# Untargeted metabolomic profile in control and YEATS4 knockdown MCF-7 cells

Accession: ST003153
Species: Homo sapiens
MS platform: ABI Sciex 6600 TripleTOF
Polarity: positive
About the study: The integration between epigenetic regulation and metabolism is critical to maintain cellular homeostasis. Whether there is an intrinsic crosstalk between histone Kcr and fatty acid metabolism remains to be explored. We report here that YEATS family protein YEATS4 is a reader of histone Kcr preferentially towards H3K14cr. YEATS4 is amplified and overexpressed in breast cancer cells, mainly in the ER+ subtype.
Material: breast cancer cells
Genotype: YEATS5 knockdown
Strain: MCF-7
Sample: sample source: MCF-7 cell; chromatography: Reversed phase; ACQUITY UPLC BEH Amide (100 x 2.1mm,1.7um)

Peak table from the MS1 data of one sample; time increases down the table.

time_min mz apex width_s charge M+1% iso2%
0.68 378.279 1.2e4 3 - - -
0.68 402.278 1.1e4 3 - - -
0.68 658.535 1.1e4 3 - - -
0.68 360.267 1.1e4 3 - - -
0.68 107.051 6.8e3 3 - - -
0.68 287.419 6.7e3 4 - - -
0.68 327.245 3.9e3 3 - - -
0.68 739.558 3.1e3 3 1 42 -
0.68 642.541 2.6e3 3 - - -
0.68 303.242 2.2e3 5 - - -
0.68 531.429 1.6e3 10 - - -
0.68 118.068 1.4e3 9 - - -
0.68 758.259 1.3e3 11 - - -
0.69 175.093 1.1e4 5 - - -
0.69 235.189 9.5e3 3 - - -
0.69 428.329 7.1e3 2 - - -
0.69 374.246 5.1e3 3 - - -
0.69 250.998 4.6e3 4 - - -
0.69 675.559 4.0e3 2 - - -
0.69 391.299 4.0e3 6 - - -
0.69 157.081 3.9e3 8 - - -
0.69 302.281 3.0e3 5 - - -
0.69 653.577 2.5e3 3 - - -
0.69 263.247 2.4e3 4 - - -
0.69 323.270 1.6e3 5 - - -
0.70 436.300 1.2e4 3 - - -
0.70 279.170 1.1e4 12 1 23 -
0.70 332.328 1.1e4 4 - - -
0.70 298.285 1.0e4 3 - - -
0.70 265.012 6.9e3 7 - - -
0.70 167.040 6.4e3 4 - - -
0.70 183.098 5.1e3 3 - - -
0.70 283.127 5.1e3 3 - - -
0.70 403.190 4.7e3 3 - - -
0.70 336.268 4.3e3 3 - - -
0.70 664.485 3.3e3 5 - - -
0.70 247.103 2.4e3 4 - - -
0.70 119.038 2.3e3 7 - - -
0.70 268.237 2.1e3 4 - - -
0.70 238.187 2.0e3 6 - - -
0.72 625.546 1.1e4 4 - - -
0.72 221.173 9.1e3 2 - - -
0.72 671.532 6.9e3 3 - - -
0.72 150.031 3.0e3 6 - - -
0.72 329.262 2.6e3 4 - - -
0.72 329.017 2.0e3 70 - - -
0.72 223.983 1.7e3 5 - - -
0.72 515.433 1.5e3 12 - - -
0.72 268.114 1.4e3 6 - - -
0.73 623.529 1.4e4 3 1 42 -
0.73 597.513 9.0e3 3 1 46 -
0.73 180.107 8.8e3 3 - - -
0.73 651.561 8.7e3 3 1 35 -
0.73 310.214 6.2e3 8 - - -
0.73 191.087 5.7e3 2 - - -
0.73 627.560 4.9e3 4 1 35 -
0.73 174.084 4.6e3 2 - - -
0.73 622.515 3.8e3 2 - - -
0.73 88.078 2.8e3 4 - - -
0.73 595.494 2.6e3 8 - - -
0.73 91.056 2.3e3 3 - - -
0.73 414.317 1.6e3 3 - - -
0.74 599.528 1.3e4 3 1 37 -
0.74 764.575 8.1e3 4 - - -
0.74 563.526 7.8e3 4 - - -
0.74 749.566 4.7e3 4 - - -
0.74 561.509 4.2e3 2 - - -
0.74 772.548 3.7e3 4 - - -
0.74 166.091 1.4e3 3 - - -
0.74 432.363 1.4e3 5 - - -
0.75 345.278 7.6e3 2 - - -
0.75 146.064 6.3e3 5 - - -
0.75 81.047 6.0e3 3 - - -
0.75 429.318 5.0e3 2 - - -
0.75 151.055 2.1e3 5 - - -
0.77 208.177 1.2e4 3 - - -
0.77 295.239 3.3e3 2 - - -
0.77 237.204 3.1e3 6 - - -
0.77 401.176 1.9e3 2 - - -
0.77 319.238 1.5e3 6 - - -
0.78 132.049 7.3e3 4 - - -
0.78 134.085 7.1e3 3 - - -
0.78 428.329 5.9e3 4 - - -
0.78 116.074 5.6e3 4 - - -
0.78 158.065 5.5e3 4 - - -
0.78 84.046 3.7e3 6 - - -
0.78 120.084 3.1e3 6 - - -
0.78 361.288 1.9e3 5 - - -
0.78 145.080 1.9e3 10 - - -
0.79 796.616 1.3e4 3 1 44 -
0.79 791.576 1.0e4 3 - - -
0.79 856.619 8.2e3 5 1 56 -
0.79 818.606 6.0e3 4 1 58 -
0.79 887.672 4.2e3 4 1 83 -
0.79 90.057 1.6e3 3 - - -
0.80 795.603 1.2e4 3 - - -
0.80 736.521 1.0e4 4 1 68 -
0.80 802.569 8.3e3 5 1 78 -
0.80 820.620 7.7e3 3 - - -
0.80 822.637 7.3e3 3 1 47 -
0.80 821.622 6.5e3 3 - - -
0.80 798.634 6.3e3 3 1 54 -
0.80 828.586 6.3e3 4 - - -
0.80 858.636 5.9e3 3 1 67 -
0.80 814.666 5.4e3 3 1 74 -
0.80 776.553 5.1e3 3 - - -
0.80 272.268 4.4e3 3 - - -
0.80 848.652 4.3e3 3 1 55 -
0.80 880.623 3.9e3 5 1 51 -
0.80 824.650 3.4e3 3 - - -
0.80 890.702 3.2e3 4 1 53 -
0.80 1032.890 3.2e3 2 - - -
0.80 750.533 2.9e3 3 - - -
0.80 214.187 2.0e3 4 - - -
0.80 817.585 2.0e3 4 - - -
0.80 710.503 1.6e3 6 - - -
0.80 297.094 1.6e3 4 - - -
0.81 742.567 1.0e4 4 1 57 -
0.81 800.654 5.5e3 3 - - -
0.81 169.139 4.1e3 15 - - -
0.81 756.265 4.0e3 4 - - -
0.81 816.626 3.1e3 4 - - -
0.81 852.586 2.9e3 5 - - -
0.81 686.230 2.8e3 3 - - -
0.81 713.522 2.8e3 3 - - -
0.81 826.573 2.4e3 3 - - -
0.81 914.701 2.3e3 3 - - -
0.81 906.639 2.0e3 3 - - -
0.81 751.548 2.0e3 4 - - -
0.81 846.639 1.9e3 5 - - -
0.81 841.596 1.6e3 3 - - -
0.81 777.569 1.6e3 6 - - -
0.83 774.635 1.2e4 4 - - -
0.83 721.586 1.0e4 5 - - -
0.83 611.210 4.6e3 41 - - -
0.83 714.541 4.2e3 6 1 62 -
0.83 712.523 3.4e3 3 - - -
0.83 538.184 3.2e3 18 - - -
0.83 728.317 3.0e3 5 - - -
0.83 182.098 2.6e3 3 - - -
0.83 870.636 1.6e3 6 1 60 -
0.84 265.016 1.6e3 6 - - -
0.84 89.073 1.3e3 3 - - -
0.85 692.550 3.0e3 3 - - -
0.85 119.038 1.8e3 46 - - -
0.85 334.308 1.8e3 5 - - -
0.86 498.325 3.7e3 5 1 38 -
0.86 184.078 2.0e3 9 - - -
0.87 106.031 6.2e3 5 - - -
0.87 708.576 1.7e3 5 1 41 -
0.88 105.047 6.3e3 6 - - -
0.88 230.101 3.5e3 4 - - -
0.88 684.231 2.5e3 90 - - -
0.89 96.047 7.6e3 6 1 15 -
0.89 122.689 5.4e3 5 - - -
0.89 477.364 1.7e3 9 - - -
0.89 251.193 1.7e3 7 - - -
0.90 536.186 8.4e3 46 - - -
0.90 537.187 5.2e3 41 - - -
0.90 283.295 3.4e3 6 1 14 -
0.91 286.322 4.3e3 4 - - -
0.91 301.304 3.0e3 11 - - -
0.91 470.403 2.1e3 11 - - -
0.91 685.233 2.1e3 43 - - -
0.91 539.184 1.7e3 15 1 43 -
0.93 282.290 1.2e4 12 1 23 4
0.93 108.058 8.2e3 40 - - -
0.93 610.209 4.9e3 49 - - -
0.93 132.047 1.8e3 11 - - -
0.94 300.301 1.1e4 11 - - -
0.94 79.023 3.2e3 8 - - -
0.95 310.211 1.5e3 6 - - -
0.96 262.247 1.1e4 5 1 19 -
0.96 130.068 1.0e4 13 - - -
0.96 247.102 1.6e3 18 - - -
0.97 306.277 2.8e3 3 1 27 -
0.97 114.094 1.7e3 41 - - -
0.98 298.285 4.5e3 7 1 23 -
0.99 239.158 7.9e3 17 1 13 -
0.99 217.114 3.7e3 53 - - -
0.99 133.090 1.5e3 12 - - -
1.00 280.273 4.2e3 7 1 22 -
1.00 310.213 2.4e3 43 - - -
1.00 736.520 1.5e3 7 - - -
1.02 100.078 4.1e3 50 - - -
1.02 246.161 1.5e3 4 - - -
1.04 258.231 9.8e3 4 1 19 -
1.04 316.333 2.4e3 8 1 25 -
1.05 690.539 2.0e3 10 - - -
1.06 254.257 2.1e3 8 - - -
1.06 742.576 2.0e3 5 - - -
1.07 211.105 2.2e3 11 - - -
1.07 151.101 2.0e3 11 - - -
1.07 102.057 1.4e3 7 - - -
1.08 283.186 7.2e3 8 - - -
1.08 195.130 4.9e3 15 - - -
1.08 265.013 1.9e3 37 - - -
1.08 196.078 1.4e3 16 - - -
1.10 886.667 2.6e3 23 - - -
1.10 243.095 1.5e3 8 - - -
